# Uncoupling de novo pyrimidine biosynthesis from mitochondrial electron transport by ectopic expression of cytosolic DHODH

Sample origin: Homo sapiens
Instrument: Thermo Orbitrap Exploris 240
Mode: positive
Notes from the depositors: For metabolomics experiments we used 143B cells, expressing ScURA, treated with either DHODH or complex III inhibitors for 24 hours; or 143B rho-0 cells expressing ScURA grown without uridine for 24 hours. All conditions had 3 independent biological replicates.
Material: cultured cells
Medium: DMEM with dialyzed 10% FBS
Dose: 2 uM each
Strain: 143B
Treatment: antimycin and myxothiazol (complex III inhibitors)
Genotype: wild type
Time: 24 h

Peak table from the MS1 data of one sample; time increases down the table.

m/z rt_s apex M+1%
166.072 342 1.0e6 12
288.203 342 6.7e5 17
243.109 342 9.0e4 -
116.054 343 1.1e5 -
116.060 343 8.5e4 -
188.054 344 3.1e5 -
318.067 344 1.3e5 -
176.092 345 9.7e4 -
371.122 345 7.8e4 -
240.144 346 1.1e5 -
166.072 347 8.9e5 -
116.087 347 1.7e5 -
116.053 347 1.7e5 -
240.109 347 9.4e4 -
182.081 348 5.1e5 -
116.063 348 1.7e5 -
354.202 349 4.4e5 -
282.120 349 2.6e5 -
101.071 349 7.5e4 -
182.081 352 1.3e6 -
160.034 352 4.4e5 10
283.122 352 1.1e5 -
172.152 352 8.6e4 -
310.151 352 7.5e4 -
117.068 353 7.4e5 9
157.097 353 1.1e5 -
98.060 353 7.9e4 -
196.126 353 7.5e4 -
190.107 354 8.4e5 -
220.118 354 2.6e5 -
403.230 354 1.3e5 -
169.017 354 9.4e4 -
498.281 354 8.6e4 -
297.080 354 7.8e4 -
309.148 355 3.1e5 -
116.080 355 2.3e5 -
116.053 355 2.2e5 -
116.059 355 1.7e5 -
116.080 355 1.4e5 -
226.926 355 1.3e5 -
116.090 355 8.6e4 -
116.040 355 7.5e4 -
116.063 356 3.4e5 -
231.134 356 3.3e5 14
130.159 356 2.2e5 -
253.116 356 1.9e5 -
198.089 356 9.8e4 -
373.075 356 8.6e4 -
195.123 357 4.7e5 -
138.052 357 4.6e5 10
368.167 357 7.7e4 -
213.095 358 1.3e5 -
154.026 358 1.1e5 -
423.183 358 1.0e5 -
355.206 358 9.1e4 -
113.107 359 1.3e5 -
337.983 359 1.1e5 -
380.301 359 7.7e4 -
166.058 360 1.6e5 -
453.046 360 8.3e4 -
116.073 360 1.2e6 -
136.076 360 5.5e5 -
116.076 360 1.9e5 -
306.081 360 1.3e5 -
294.033 360 7.5e4 -
190.107 361 1.1e6 -
80.948 361 1.2e5 -
354.036 361 1.1e5 -
400.244 362 1.2e5 -
335.985 362 9.9e4 -
230.113 362 8.1e4 -
177.043 363 5.8e5 -
116.075 363 4.1e5 -
220.133 363 1.1e5 -
124.897 363 1.0e5 -
188.035 364 3.2e5 -
292.036 364 1.4e5 -
437.133 364 1.3e5 -
179.040 365 7.3e5 -
284.099 365 1.4e5 -
393.169 365 9.8e4 -
284.004 366 9.2e4 -
190.107 367 1.3e6 -
269.040 367 1.4e5 -
420.213 367 9.5e4 -
194.048 368 5.6e5 -
189.123 368 3.3e5 -
283.092 368 3.3e5 -
193.095 368 1.3e5 -
217.107 368 1.3e5 -
168.049 368 1.0e5 -
117.068 369 1.2e5 -
365.105 369 1.1e5 -
194.045 370 1.6e5 -
193.134 370 1.2e5 -
383.218 370 1.0e5 -
249.108 370 9.6e4 -
166.053 371 1.3e6 -
212.088 371 2.6e5 -
220.935 371 1.3e5 -
